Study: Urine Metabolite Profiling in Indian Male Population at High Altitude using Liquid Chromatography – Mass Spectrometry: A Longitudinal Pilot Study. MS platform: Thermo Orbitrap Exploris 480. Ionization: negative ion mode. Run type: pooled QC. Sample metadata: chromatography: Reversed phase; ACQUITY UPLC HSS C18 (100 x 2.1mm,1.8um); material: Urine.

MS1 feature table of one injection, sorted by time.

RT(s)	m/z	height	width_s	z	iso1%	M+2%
87	181.071	2.7e6	13	-	-	-
88	619.020	8.9e6	9	1	26	15
88	310.023	5.2e6	5	-	-	-
88	536.100	4.2e6	6	1	35	-
88	499.068	3.8e6	5	-	-	-
88	323.018	3.8e6	6	-	-	-
88	880.050	3.6e6	7	1	35	-
88	933.119	3.5e6	5	-	-	-
88	226.390	3.1e6	7	-	-	-
88	272.991	2.6e6	4	-	-	-
88	672.089	2.6e6	5	-	-	-
89	745.051	2.0e7	5	1	39	18
89	357.990	1.8e7	13	-	-	-
89	484.021	1.6e7	6	1	14	12
89	128.035	1.4e7	13	-	-	-
89	782.083	1.4e7	6	1	40	14
89	126.031	1.2e7	9	1	9	-
89	580.096	8.3e6	11	1	23	-
89	543.065	7.1e6	6	-	-	-
89	263.008	6.6e6	6	-	-	-
89	1006.081	5.4e6	5	1	38	-
89	320.958	5.0e6	6	-	-	-
89	220.976	4.7e6	7	-	-	-
89	506.003	4.0e6	5	-	-	-
89	276.018	3.9e6	7	-	-	-
89	339.979	3.8e6	6	-	-	-
89	1043.113	3.6e6	6	1	35	20
89	194.960	3.3e6	7	-	-	-
89	223.991	3.2e6	6	-	-	-
89	254.981	3.1e6	6	-	-	-
89	261.022	3.1e6	8	-	-	-
90	647.088	4.6e6	4	-	-	-
90	127.015	4.1e6	121	-	-	-
91	903.109	6.4e6	5	1	40	19
91	260.032	3.2e6	6	-	-	-
91	418.109	3.1e6	6	-	-	-
91	308.080	2.8e6	9	-	-	-
92	493.058	1.2e7	5	1	17	11
92	642.079	9.8e6	6	1	23	-
92	417.033	7.6e6	24	-	-	-
92	143.035	5.2e6	24	-	-	-
92	701.122	4.6e6	6	1	38	-
92	186.077	4.2e6	15	-	-	-
92	641.203	2.6e6	9	-	-	-
93	197.067	1.8e7	6	1	7	-
93	479.016	6.4e6	6	1	20	12
93	257.077	4.6e6	6	-	-	-
93	369.060	3.9e6	9	1	17	-
93	532.123	3.7e6	6	-	-	-
93	159.066	3.7e6	49	-	-	-
93	614.084	3.3e6	4	1	28	-
93	129.055	3.0e6	13	-	-	-
93	579.123	2.6e6	4	-	-	-
94	147.066	2.0e7	14	-	-	-
94	271.093	1.4e7	9	1	11	-
94	384.097	7.7e6	5	1	17	-
94	177.022	5.5e6	8	-	-	-
94	482.064	4.8e6	6	-	-	-
94	230.066	3.8e6	19	-	-	-
94	645.127	3.6e6	5	1	34	-
94	531.106	2.8e6	5	-	-	-
95	143.035	7.6e6	4	-	-	-
95	145.050	5.7e6	20	-	-	-
95	201.087	4.1e6	6	-	-	-
95	173.045	3.3e6	19	-	-	-
96	117.019	1.7e7	10	1	5	-
96	165.019	7.6e6	6	-	-	-
96	181.071	2.7e6	100	-	-	-
97	280.085	4.7e6	8	1	19	-
97	167.034	3.4e6	7	-	-	-
97	261.054	2.7e6	7	-	-	-
97	323.018	7.9e6	5	1	11	-
97	323.984	7.0e6	6	-	-	-
97	168.030	3.3e6	28	-	-	-
97	258.043	2.8e6	6	-	-	-
98	197.045	1.4e7	5	-	-	-
98	303.028	6.0e6	6	1	21	-
98	438.016	4.9e6	5	1	14	-
98	329.995	4.4e6	6	-	-	-
98	563.030	4.3e6	5	-	-	-
99	426.016	9.7e6	4	1	13	-
99	465.063	8.8e6	5	1	22	-
99	102.056	7.4e6	12	-	-	-
99	447.052	5.8e6	4	-	-	-
99	151.061	5.0e6	8	-	-	-
99	659.051	3.3e6	4	-	-	-
99	193.980	3.2e6	5	-	-	-
99	152.071	3.2e6	7	-	-	-
99	311.985	2.6e6	6	-	-	-
99	547.035	2.5e6	4	-	-	-
99	164.986	2.5e6	7	-	-	-
100	176.986	7.5e6	6	-	-	-
100	421.037	5.4e6	5	-	-	-
100	496.057	5.4e6	5	-	-	-
100	409.091	4.8e6	7	-	-	-
100	113.024	4.3e6	7	-	-	-
100	216.992	3.5e6	5	-	-	-
100	126.056	3.1e6	12	-	-	-
101	422.039	3.9e6	13	-	-	-
101	430.128	3.6e6	6	-	-	-
101	226.389	3.3e6	17	-	-	-
101	452.031	2.8e6	5	-	-	-
101	189.001	2.7e6	4	-	-	-
102	128.035	1.3e7	12	-	-	-
102	157.077	6.4e6	5	-	-	-
102	404.112	5.9e6	5	-	-	-
103	173.093	1.3e7	6	1	9	-
103	177.010	1.2e7	3	-	-	-
103	479.133	7.2e6	6	1	20	-
103	313.070	5.1e6	9	-	-	-
103	289.056	3.5e6	15	-	-	-
103	491.169	3.1e6	5	-	-	-
104	126.031	1.2e7	18	1	7	-
104	262.075	1.0e7	10	1	13	6
104	202.072	1.0e7	11	1	9	-
104	431.213	8.7e6	6	1	22	-
104	540.182	8.1e6	8	1	30	-
104	383.118	5.1e6	8	1	15	-
104	534.156	4.8e6	7	-	-	-
104	193.035	4.0e6	10	-	-	-
104	155.046	3.1e6	12	-	-	-
104	478.185	2.6e6	6	-	-	-
104	446.140	2.5e6	10	-	-	-
104	279.017	2.5e6	7	-	-	-
105	151.061	5.9e6	13	-	-	-
105	535.177	3.8e6	7	-	-	-
105	562.071	3.1e6	6	-	-	-
105	434.159	2.8e6	5	-	-	-
105	552.218	2.7e6	5	1	25	-
105	650.185	2.5e6	5	-	-	-
106	445.091	1.9e7	8	1	19	6
106	116.017	1.1e7	8	1	7	7
106	115.040	9.2e6	7	-	-	-
106	278.070	7.3e6	9	-	-	-
106	200.056	6.3e6	9	1	7	-
106	317.050	3.2e6	11	-	-	-
106	297.118	3.0e6	5	-	-	-
106	231.098	2.6e6	10	-	-	-
107	162.023	1.6e7	11	1	6	-
107	112.052	1.3e7	16	-	-	-
107	543.058	4.5e6	7	1	18	-
107	288.119	4.4e6	21	-	-	-
107	145.050	3.6e6	31	-	-	-
107	514.152	3.3e6	8	1	27	-
107	210.007	3.0e6	5	-	-	-
107	115.010	2.4e6	8	-	-	-
108	307.990	7.7e6	6	-	-	-
108	265.092	2.5e6	11	-	-	-
109	115.040	1.1e7	5	-	-	-
109	191.019	7.2e6	15	-	-	-
109	597.091	6.5e6	6	1	19	20
109	202.017	5.4e6	5	-	-	-
109	131.035	5.1e6	26	-	-	-
109	161.045	4.8e6	4	-	-	-
109	345.140	2.6e6	7	-	-	-
109	287.088	2.5e6	8	-	-	-
110	267.073	6.6e6	8	1	12	-
110	171.066	5.2e6	15	-	-	-
110	230.066	4.5e6	7	-	-	-
110	293.087	3.8e6	7	1	12	-
110	197.807	3.7e6	10	-	-	-
110	217.976	3.3e6	7	-	-	-
110	195.810	3.2e6	9	-	-	-
110	329.050	3.0e6	7	-	-	-
111	480.085	5.5e6	5	-	-	-
111	252.073	4.1e6	6	-	-	-
111	331.077	3.3e6	6	1	25	20
112	197.067	1.4e7	6	1	11	-
112	329.087	5.3e6	8	1	18	-
112	109.029	4.0e6	3	-	-	-
112	387.061	2.5e6	4	-	-	-
113	197.045	1.9e7	15	-	-	-
113	371.029	1.7e7	5	-	-	-
113	420.107	1.3e7	5	1	15	-
113	280.028	8.6e6	10	1	19	-
113	183.049	5.3e6	4	-	-	-
113	400.961	4.6e6	4	-	-	-
113	286.953	4.4e6	6	-	-	-
113	308.935	4.0e6	6	-	-	-
113	189.985	3.9e6	6	-	-	-
113	519.080	3.7e6	5	-	-	-
113	357.068	3.6e6	12	1	15	-
113	610.100	3.5e6	4	-	-	-
113	202.965	3.3e6	5	-	-	-
113	213.087	3.0e6	22	-	-	-
113	279.003	3.0e6	7	-	-	-
113	283.068	2.6e6	7	-	-	-
113	378.979	2.6e6	4	-	-	-
113	220.975	2.6e6	6	-	-	-
114	205.035	2.0e7	4	-	-	-
114	372.038	1.6e7	5	1	15	-
114	138.056	9.6e6	3	1	13	-
114	125.024	6.7e6	7	-	-	-
115	250.038	1.9e7	8	1	8	4
115	174.077	7.6e6	12	1	7	-
115	328.081	3.7e6	15	-	-	-
115	416.956	2.9e6	4	-	-	-
116	388.033	1.2e7	5	1	11	-
116	504.030	7.9e6	6	1	15	12
116	144.030	5.8e6	4	-	-	-
